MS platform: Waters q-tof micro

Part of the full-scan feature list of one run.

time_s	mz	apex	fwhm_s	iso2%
374	773.278	2.5e3	2	39
374	878.714	4.0e3	3	-
374	772.277	2.5e3	3	-
374	784.618	1.5e3	3	-
374	637.636	1.5e3	3	-
374	863.702	5.4e3	3	15
374	1074.791	3.0e3	2	-
374	790.551	1.4e3	6	-
375	859.628	2.5e3	3	-
375	761.629	1.3e3	2	-
375	925.620	4.1e3	4	-
375	636.631	3.0e3	5	-
375	734.604	2.5e3	2	-
375	428.810	1.9e3	2	-
375	878.743	1.8e3	1	-
375	1044.624	1.6e3	1	-
375	996.738	1.3e3	3	-
375	841.149	1.0e4	3	-
375	803.701	5.2e3	3	17
375	974.754	5.0e3	3	22
375	819.588	1.9e3	2	-
375	902.625	1.5e3	2	-
375	911.645	1.5e3	2	-
375	976.622	3.7e3	4	-
375	819.199	2.6e3	1	-
375	790.563	2.5e3	9	-
375	819.347	1.9e3	1	-
376	656.585	4.5e3	3	-
376	924.610	3.8e3	4	-
376	926.623	2.3e3	3	-
376	843.752	1.6e3	2	-
376	819.504	1.4e3	2	-
376	682.595	2.1e3	3	-
376	977.628	2.1e3	3	-
377	872.708	2.2e3	5	-
377	892.685	2.4e3	2	-
377	866.681	4.3e3	2	-
377	855.702	3.3e3	4	-
377	878.661	2.4e3	1	-
377	760.609	1.7e3	2	-
377	709.621	1.6e3	2	-
377	791.569	1.4e3	6	-
377	879.672	2.6e3	4	-
377	855.662	3.8e3	3	-
377	872.696	2.4e3	4	-
377	867.699	1.9e3	3	-
377	974.663	1.4e3	2	-
378	708.614	2.3e3	6	-
378	892.677	1.8e3	3	-
378	1024.775	4.8e3	3	35
378	973.656	2.4e3	2	-
378	922.649	1.7e3	2	-
378	184.074	3.8e3	5	-
378	427.331	1.7e3	2	-
378	1050.779	1.5e3	2	-
378	612.606	1.4e3	2	-
379	692.666	6.4e3	3	19
379	790.667	4.4e3	3	16
379	842.717	4.2e3	2	-
379	878.668	3.8e3	3	-
379	760.586	2.0e3	6	-
379	790.674	4.7e3	3	15
379	674.640	2.6e3	2	-
379	656.630	2.5e3	2	-
379	950.751	1.4e3	4	-
379	696.627	1.7e3	4	-
379	850.635	2.3e3	2	-
380	856.643	1.8e3	1	-
380	866.671	1.3e3	1	-
380	974.760	9.1e3	7	-
380	948.743	6.2e3	4	-
380	905.710	1.8e3	1	-
380	713.579	1.6e3	1	-
380	729.548	1.8e3	2	-
380	904.713	1.5e3	2	-
381	852.651	7.8e3	3	-
381	1076.802	1.9e3	3	-
381	906.259	1.4e3	1	79
381	860.700	2.4e3	5	-
381	922.725	3.2e3	8	-
381	666.646	1.7e3	1	-
381	680.668	1.0e4	3	13
381	666.655	1.9e3	2	-
381	734.634	1.6e3	2	-
381	839.704	1.5e3	2	-
382	880.718	6.1e3	2	22
382	195.124	1.3e3	9	-
382	802.636	1.0e4	3	11
382	1050.794	5.8e3	4	36
382	688.590	2.8e3	3	-
382	662.586	1.4e3	3	-
383	824.618	1.9e3	3	-
383	790.568	1.4e3	2	-
383	338.343	2.7e3	3	-
383	722.510	1.8e3	9	-
384	884.712	8.1e3	3	19
384	858.698	6.8e3	3	-
384	708.513	3.0e3	16	-
384	897.719	1.7e3	3	-
384	843.735	2.5e3	2	-
385	896.713	3.3e3	2	-
385	854.698	3.1e3	2	-
385	632.633	3.3e3	2	-
385	870.748	2.4e3	1	-
385	761.584	1.4e3	4	-
385	810.652	1.3e3	2	-
385	853.665	1.5e3	2	-
385	760.594	1.7e3	2	-
386	972.746	2.6e3	3	-
386	811.657	1.4e3	1	-
386	831.593	3.9e3	3	-
386	908.710	1.5e3	3	-
386	852.703	1.5e3	1	-
386	815.616	2.5e3	3	-
386	805.575	3.1e3	2	-
386	948.735	2.5e3	1	-
386	789.605	2.4e3	3	-
387	810.664	3.6e3	3	-
387	948.742	2.6e3	4	-
387	832.597	2.6e3	2	-
387	838.704	1.6e3	3	-
387	832.684	6.0e3	3	-
387	784.648	3.3e3	3	-
387	828.679	3.0e3	3	-
387	949.742	1.5e3	3	-
388	694.682	4.0e3	2	-
388	1026.792	3.5e3	4	-
388	820.711	1.3e3	2	-
388	721.508	3.4e3	23	-
388	856.717	3.3e3	4	-
388	839.697	3.2e3	2	-
388	947.732	3.3e3	2	-
388	664.463	2.1e3	3	-
388	790.682	1.6e3	1	-
389	857.717	1.7e3	4	-
389	676.655	1.6e3	3	-
389	946.729	5.5e3	3	-
389	686.584	3.5e3	3	-
389	670.612	6.8e3	2	-
389	880.718	3.2e3	3	-
389	630.619	5.7e3	2	-
389	648.629	3.6e3	2	-
389	706.679	1.8e3	3	-
390	922.728	2.8e3	2	-
390	790.563	1.3e3	7	-
390	881.722	2.1e3	3	-
390	832.706	3.9e3	3	-
390	663.587	3.0e3	3	-
390	682.683	4.3e3	2	-
390	851.697	2.0e3	2	-
390	826.657	1.8e3	2	-
390	676.664	1.7e3	5	-
391	662.587	7.9e3	2	20
391	664.454	2.1e3	6	-
391	709.515	1.3e3	3	-
391	684.628	3.7e3	2	-
391	644.633	2.5e3	3	-
391	700.613	2.2e3	2	-
391	760.592	1.6e3	3	-
391	923.727	1.5e3	3	-
391	722.509	2.0e3	16	-
391	1076.808	4.6e3	2	-
391	852.701	2.5e3	3	-
391	668.658	1.6e3	3	-
391	700.600	1.6e3	3	-
392	367.337	5.6e3	2	-
392	643.578	5.9e3	2	-
392	827.671	1.3e3	3	-
392	623.482	7.8e3	2	13
392	630.584	7.1e3	2	-
392	607.507	4.7e3	2	-
392	385.347	4.6e3	2	-
392	368.341	1.7e3	2	-
392	818.666	1.5e3	1	-
392	690.632	1.4e3	2	-
392	1052.790	1.3e3	2	-
393	102.128	3.3e3	29	-
393	974.759	2.1e3	4	-
393	1052.809	1.6e3	5	-
393	836.695	2.6e3	3	-
393	814.698	2.4e3	4	-
393	856.718	1.4e3	3	-
393	896.705	1.3e3	7	-
394	618.619	8.9e3	2	-
394	674.586	6.7e3	2	19
394	948.746	6.2e3	3	-
394	636.629	4.7e3	3	-
394	800.687	2.2e3	3	-
395	694.685	3.5e3	3	-
395	813.679	1.5e3	1	-
395	920.736	1.5e3	2	-
395	875.717	2.7e3	1	-
395	817.641	2.0e3	2	-
395	684.626	1.4e3	2	-
395	816.649	1.4e3	1	-
395	774.671	2.4e3	3	-
395	809.598	1.5e3	2	-
395	847.295	3.2e3	3	-
395	833.608	2.1e3	3	31
395	817.628	1.8e3	2	-
